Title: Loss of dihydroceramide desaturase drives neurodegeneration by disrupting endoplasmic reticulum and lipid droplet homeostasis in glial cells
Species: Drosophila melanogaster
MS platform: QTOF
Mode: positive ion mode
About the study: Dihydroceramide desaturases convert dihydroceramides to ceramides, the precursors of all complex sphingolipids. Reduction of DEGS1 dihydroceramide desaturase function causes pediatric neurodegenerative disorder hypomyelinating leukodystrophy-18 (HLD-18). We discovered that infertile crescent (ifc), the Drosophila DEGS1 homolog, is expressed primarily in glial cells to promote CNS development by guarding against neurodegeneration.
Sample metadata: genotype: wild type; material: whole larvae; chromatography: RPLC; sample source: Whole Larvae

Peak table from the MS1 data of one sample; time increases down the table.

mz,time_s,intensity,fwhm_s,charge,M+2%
101.071,141,1.7e3,30,-,-
328.212,141,1.1e4,4,1,-
366.168,141,4.1e3,5,1,-
350.195,141,4.0e3,4,1,-
155.129,141,3.9e3,440,-,-
293.233,141,3.0e3,5,-,-
102.056,141,2.3e3,17,-,-
488.301,142,8.7e3,5,1,-
119.086,142,5.9e3,5,-,-
474.280,142,3.7e3,5,1,-
530.275,142,3.0e3,5,1,-
135.083,142,3.0e3,7,-,-
281.138,142,2.9e3,4,1,-
255.157,142,1.4e3,4,-,-
473.265,142,7.6e3,5,-,-
105.954,142,4.6e3,42,-,-
456.353,142,1.9e3,7,1,-
429.332,142,1.7e3,5,-,-
459.249,143,9.6e3,5,1,-
103.955,143,8.2e3,41,-,-
437.194,143,2.8e3,6,1,-
123.050,143,1.6e3,8,-,-
297.167,143,1.5e3,3,-,-
301.285,144,7.0e3,5,1,-
270.316,144,5.3e3,5,1,-
241.227,144,3.3e3,5,1,-
258.243,144,3.1e3,3,1,-
240.232,145,1.1e4,4,-,-
200.237,145,4.1e3,4,-,-
383.302,145,4.5e3,4,1,-
214.253,145,3.3e3,5,1,-
355.241,145,1.6e3,17,-,-
1016.506,145,1.5e3,19,-,-
290.269,146,3.0e3,5,1,-
616.826,146,2.0e3,33,-,-
144.982,146,1.5e3,19,-,-
380.264,148,4.1e3,4,-,-
778.463,148,1.5e3,3,1,-
727.510,148,3.5e3,3,1,-
440.277,148,2.9e3,5,1,-
288.253,149,2.6e3,5,-,-
272.258,149,1.7e3,6,-,-
194.118,149,4.8e3,4,1,-
249.206,149,2.8e3,5,-,-
614.447,151,3.6e3,7,1,-
241.222,151,2.8e3,4,-,-
217.171,151,1.6e3,4,-,-
376.260,152,6.9e3,5,1,-
616.463,152,4.1e3,6,1,-
288.290,153,4.8e3,5,1,-
368.280,153,4.3e3,5,1,-
542.389,153,1.7e3,5,-,-
83.060,154,1.0e4,12,1,-
422.313,154,9.2e3,5,1,-
465.380,154,2.9e3,5,1,-
346.249,154,9.0e3,6,-,-
403.224,154,4.7e3,5,-,-
584.186,154,3.0e3,6,1,-
408.224,154,2.7e3,6,1,-
172.170,154,2.7e3,4,-,-
318.254,155,8.8e3,7,1,-
749.493,155,5.2e3,3,-,-
93.044,155,4.6e3,7,-,-
562.205,155,4.3e3,5,1,-
789.433,155,4.3e3,4,1,63
437.367,155,2.2e3,3,-,-
82.053,155,7.5e3,7,-,-
270.243,155,6.4e3,5,1,-
134.045,155,5.9e3,4,-,-
404.219,155,3.6e3,5,-,-
81.045,155,3.3e3,6,-,-
336.239,155,2.6e3,5,-,-
241.169,155,2.2e3,5,-,-
88.039,155,2.1e3,4,-,-
360.175,155,1.6e3,4,-,-
760.149,155,1.5e3,5,-,-
488.313,156,7.1e3,6,1,-
387.194,156,7.0e3,5,1,-
426.181,156,4.4e3,13,-,-
292.277,156,3.6e3,4,-,-
474.295,156,3.3e3,6,1,-
111.055,156,1.8e3,26,-,-
778.463,156,6.1e3,4,1,15
338.194,156,4.4e3,4,1,-
277.241,156,2.0e3,5,-,-
347.252,156,1.9e3,7,-,-
354.167,156,1.8e3,4,-,-
298.195,156,1.7e3,8,-,-
536.139,156,1.5e3,4,-,-
577.277,157,5.1e3,5,1,-
428.180,157,2.3e3,14,-,-
431.231,157,2.1e3,6,-,-
445.247,157,2.0e3,6,1,-
595.288,157,8.9e3,5,1,9
335.258,157,8.5e3,5,1,-
432.238,157,3.6e3,6,1,-
437.194,157,1.7e3,16,1,-
502.257,157,1.4e3,5,-,-
415.212,158,1.0e4,7,1,9
473.265,158,2.6e3,4,-,-
530.275,158,1.5e3,7,1,-
230.248,158,5.3e3,6,1,-
502.317,158,3.4e3,6,1,-
617.269,158,3.1e3,4,-,-
459.250,158,2.7e3,10,-,-
516.332,159,6.6e3,6,1,11
354.228,159,5.9e3,5,-,-
453.167,159,4.5e3,13,-,-
355.239,159,2.2e3,8,-,-
119.086,159,1.5e3,8,-,-
424.327,159,4.7e3,6,1,-
376.209,160,1.5e3,5,-,-
434.850,160,1.9e3,26,-,-
311.222,160,1.5e3,11,-,-
514.360,162,1.8e3,4,1,-
165.055,163,2.5e3,32,-,-
418.879,163,2.8e3,35,-,-
402.322,163,1.8e3,5,1,-
352.210,164,2.6e3,4,-,-
330.228,164,6.3e3,5,-,-
241.222,164,3.2e3,22,-,-
368.184,164,2.1e3,5,-,-
147.076,165,6.4e3,32,-,-
113.061,165,3.6e3,5,-,-
136.075,165,3.2e3,31,-,-
271.154,165,1.5e3,4,-,-
141.091,165,1.5e3,5,-,-
137.047,166,1.9e3,18,-,-
450.307,166,1.9e3,5,-,-
672.489,167,2.4e3,8,1,-
331.218,167,4.9e3,4,1,-
577.277,168,3.7e3,5,1,-
393.216,168,2.4e3,4,-,-
272.258,168,9.7e3,5,1,-
254.248,168,5.3e3,5,1,-
377.241,168,3.1e3,5,-,-
674.504,168,2.8e3,8,1,-
456.380,168,2.1e3,5,1,-
355.257,169,4.3e3,4,1,-
239.225,170,9.4e3,23,-,-
412.869,170,2.0e3,57,-,-
441.189,171,1.5e3,30,-,-
610.813,171,1.5e3,28,-,-
527.262,172,2.3e3,4,1,-
396.311,172,3.0e3,5,-,-
454.293,172,2.3e3,5,-,-
214.923,172,1.6e3,53,-,-
227.206,173,1.9e3,23,-,-
225.209,173,3.9e3,23,-,-
267.159,174,2.9e3,4,1,-
311.258,174,6.7e3,5,-,-
571.288,174,5.3e3,5,1,-
593.269,174,2.4e3,4,1,-
553.277,175,4.2e3,5,1,-
149.060,175,3.0e3,4,-,-
227.248,175,2.6e3,4,-,-
470.305,175,2.3e3,4,1,-
770.806,175,2.0e3,36,-,-
355.257,176,5.1e3,5,1,-
456.380,176,2.5e3,5,1,-
240.229,176,1.6e3,23,-,-
350.254,176,3.4e3,4,1,-
377.241,176,3.3e3,5,-,-
393.215,176,3.1e3,4,1,15
426.343,176,2.0e3,5,1,-
397.379,176,1.9e3,32,-,-
384.303,177,2.5e3,4,-,-
442.363,177,1.6e3,6,-,-
341.242,178,2.3e3,5,-,-
363.226,178,2.2e3,4,-,-
482.369,178,4.0e3,7,1,-
158.961,179,6.3e3,294,-,-
369.257,179,3.0e3,24,-,-
438.379,179,2.2e3,5,1,-
214.921,179,1.9e3,7,-,-
359.241,179,1.8e3,4,-,-
201.103,179,1.7e3,26,-,-
453.228,179,1.6e3,21,-,-
266.244,179,1.5e3,24,-,-
1118.258,179,1.5e3,8,-,-
385.317,179,4.1e3,5,1,-
424.363,179,2.5e3,4,1,-
103.075,179,2.4e3,4,-,-
691.473,180,1.9e3,5,2,-
713.485,180,1.6e3,4,2,-
302.305,180,1.4e3,6,-,-
182.081,181,3.7e3,33,1,-
386.265,181,4.8e3,4,1,-
457.292,181,2.6e3,3,1,-
82.913,181,1.6e3,3,-,-
738.117,181,1.5e3,5,-,-
705.429,182,3.8e3,3,1,-
562.154,182,2.0e3,5,-,-
386.192,182,1.5e3,4,-,-
669.457,182,3.3e3,5,2,-
492.309,182,3.2e3,4,1,-
191.180,182,2.4e3,6,-,-
88.040,182,2.1e3,6,-,-
121.101,182,1.8e3,7,-,-
540.172,182,1.6e3,4,1,-
59.060,183,3.6e3,6,-,-
368.183,183,3.2e3,5,1,-
693.430,183,2.0e3,3,1,-
402.290,183,1.8e3,6,-,-
719.445,183,1.0e4,4,1,20
256.300,183,6.0e3,5,1,-
344.239,183,5.8e3,6,-,-
352.210,183,5.6e3,5,1,-
712.451,183,5.0e3,5,1,16
134.045,184,5.7e3,6,-,-
102.055,184,5.5e3,5,-,-
707.445,184,4.3e3,4,1,-
445.291,184,3.0e3,5,-,-
554.188,184,2.4e3,5,-,-
338.234,184,1.7e3,6,-,-
123.087,184,1.5e3,2,-,-
415.314,184,7.0e3,6,1,-
711.479,184,5.8e3,3,-,-
209.190,184,5.1e3,6,1,-
749.434,184,3.0e3,3,1,-
752.133,184,2.2e3,6,-,-
366.223,184,2.1e3,6,-,-
502.314,184,1.9e3,6,-,-
730.150,184,1.5e3,6,-,-
774.114,184,1.5e3,5,-,-
429.332,185,1.0e4,6,1,-
629.510,185,6.2e3,4,1,-
537.317,185,3.8e3,5,-,-
647.446,185,3.7e3,6,2,-
576.169,185,2.1e3,4,-,-
482.309,185,1.8e3,4,-,-
626.436,185,1.4e3,6,-,-
256.264,185,3.4e3,4,1,-
625.433,186,5.9e3,5,2,-
355.243,186,2.1e3,8,-,-
553.277,187,6.3e3,5,1,8
752.515,187,3.6e3,4,1,15
571.288,187,2.9e3,6,-,-
730.531,187,1.5e3,9,1,-
518.324,187,3.9e3,5,1,12
738.499,187,2.8e3,4,1,-
689.351,187,2.0e3,4,1,-
695.432,187,1.9e3,4,-,-
496.267,187,1.6e3,5,-,-
673.377,188,4.1e3,4,1,-
732.546,188,1.9e3,9,-,-
422.327,188,7.6e3,5,1,-
332.331,188,3.2e3,6,1,-
223.064,188,3.1e3,4,-,-
337.075,188,1.5e3,4,-,-
603.420,189,7.9e3,5,2,-
297.083,189,1.8e3,4,-,-
346.223,189,3.0e3,5,-,-
581.407,190,8.7e3,5,2,-
368.245,190,2.3e3,4,-,-
299.306,190,3.2e3,5,-,-
564.396,191,3.7e3,4,1,-
261.134,192,4.1e3,5,-,-
99.044,192,3.5e3,4,-,-
445.291,192,1.9e3,8,-,-
229.144,192,1.9e3,4,-,-
774.114,192,1.7e3,8,-,-
559.394,192,8.6e3,6,2,-
113.060,192,5.4e3,5,-,-
127.073,192,4.8e3,155,-,-
537.317,192,4.2e3,8,1,-
101.096,192,3.6e3,5,-,-
201.112,192,3.5e3,5,-,-
55.054,192,3.4e3,5,-,-
1100.752,192,2.1e3,5,1,-
101.060,192,1.9e3,3,-,-
298.347,193,1.1e4,4,1,-
83.085,193,3.1e3,4,-,-
199.097,193,1.5e3,4,-,-
209.190,193,1.1e4,5,1,-
191.180,193,9.4e3,5,1,-
107.071,193,6.7e3,5,-,-
83.050,193,5.5e3,5,-,-
121.101,193,4.4e3,5,-,-
288.254,193,4.3e3,5,1,-
338.233,193,4.3e3,4,1,-
752.132,193,4.3e3,6,-,-
107.084,193,3.2e3,4,-,-
93.070,193,2.7e3,5,-,-
755.441,193,2.7e3,4,1,-
310.238,193,2.5e3,4,-,-
931.402,193,2.1e3,5,-,-
950.076,193,1.6e3,7,-,-
749.434,194,9.5e3,5,1,22
579.293,194,7.1e3,5,1,-
554.187,194,6.4e3,6,1,-
730.150,194,4.1e3,5,1,-
57.070,194,3.4e3,7,-,-
928.094,194,2.5e3,7,-,-
95.085,194,2.3e3,6,-,-
81.070,194,2.0e3,7,-,-
361.222,194,1.5e3,7,-,-
771.413,194,1.5e3,3,-,-
619.285,194,4.9e3,5,1,-
576.169,194,4.4e3,7,1,-
97.066,194,3.1e3,4,-,-
135.117,194,2.6e3,5,-,-
109.101,194,2.5e3,6,-,-
79.054,194,1.8e3,5,-,-
313.238,195,6.0e3,5,1,-
624.395,195,5.6e3,5,1,11
85.028,195,3.5e3,5,-,-
344.243,195,7.6e3,5,1,-
414.296,195,3.6e3,7,-,-
721.460,195,3.5e3,4,1,-
366.225,195,2.7e3,5,-,-
1056.724,195,2.4e3,6,1,-
482.310,195,2.1e3,7,1,-
592.140,195,1.4e3,7,-,-
429.333,196,1.0e4,9,-,-
396.311,196,5.6e3,8,1,-
382.200,196,1.5e3,5,-,-
443.348,196,1.1e4,9,-,-
415.317,196,6.3e3,9,-,-
445.359,197,1.5e3,6,-,-
1012.699,198,4.1e3,5,1,20
123.090,198,1.6e3,16,-,-
316.321,199,1.5e3,6,-,-
1117.956,199,1.5e3,3,-,-
83.060,199,2.5e3,21,-,-
268.264,200,8.1e3,5,1,-
493.855,200,7.8e3,5,1,-
518.325,200,7.3e3,5,1,13
517.355,200,1.7e3,4,2,-
968.673,201,5.8e3,5,1,19
540.411,201,3.2e3,8,1,-
391.269,201,1.9e3,5,-,-
429.225,201,1.5e3,5,-,-
413.251,202,3.1e3,5,1,-
492.389,202,2.5e3,5,-,-
478.374,202,2.0e3,5,-,-
1016.689,202,1.6e3,3,-,-
244.227,202,4.6e3,4,1,-
228.269,202,4.0e3,5,1,-
1016.679,202,1.5e3,7,-,-
924.646,203,8.3e3,5,1,17
242.284,203,3.3e3,7,1,-
247.219,203,2.6e3,5,-,-
495.342,204,2.0e3,4,2,-
462.831,204,1.6e3,3,-,-
142.118,204,2.0e3,182,-,-
332.331,205,6.0e3,6,1,-
439.213,205,1.8e3,21,-,-
314.305,205,2.9e3,5,1,-
928.619,205,2.3e3,6,1,21
144.982,206,1.6e3,106,-,-
490.290,207,2.6e3,6,1,-
412.865,207,2.3e3,297,-,-
473.328,207,2.6e3,5,2,-
579.293,208,5.6e3,5,1,-
597.303,208,3.1e3,5,1,-
427.315,209,1.1e4,5,2,-
404.240,209,2.5e3,5,1,-
451.816,209,1.8e3,5,1,-
619.284,209,1.7e3,5,1,-
884.594,209,4.3e3,5,1,20
113.061,209,2.0e3,5,-,-
346.223,209,2.0e3,6,-,-
382.259,210,2.6e3,5,-,-
81.913,210,1.6e3,6,-,-
111.055,210,1.5e3,20,-,-
451.315,210,2.9e3,5,-,-
455.384,211,5.4e3,6,1,-
258.279,211,1.5e3,5,-,-
405.302,212,6.9e3,5,2,-
840.568,213,7.6e3,6,1,19
429.303,213,2.7e3,5,2,-
343.259,213,2.0e3,8,-,-
379.256,213,1.9e3,6,-,-
357.274,213,3.1e3,4,-,-
339.253,213,2.3e3,6,1,-
91.054,214,1.8e3,6,-,-
103.955,215,1.0e4,225,-,-
383.289,215,1.8e3,5,2,-
149.023,215,1.7e3,5,-,-
504.353,216,1.9e3,31,-,-
362.289,217,1.5e3,6,-,-
367.245,217,2.4e3,3,-,-
200.201,217,2.1e3,5,-,-
399.391,217,1.6e3,9,-,-
286.239,218,1.6e3,6,-,-
123.091,220,1.6e3,64,-,-
386.327,220,9.7e3,8,1,9
88.039,220,2.5e3,5,-,-
326.233,220,2.5e3,6,-,-
446.368,220,2.2e3,5,-,-
431.348,220,2.0e3,5,-,-
687.480,221,1.5e3,3,-,-
198.953,221,7.4e3,560,-,-
134.045,221,7.0e3,5,-,-
388.280,221,5.2e3,5,1,-
170.118,221,1.7e3,40,-,-
542.184,221,1.7e3,5,-,-
402.296,221,1.5e3,4,-,-
445.364,222,7.2e3,6,-,-
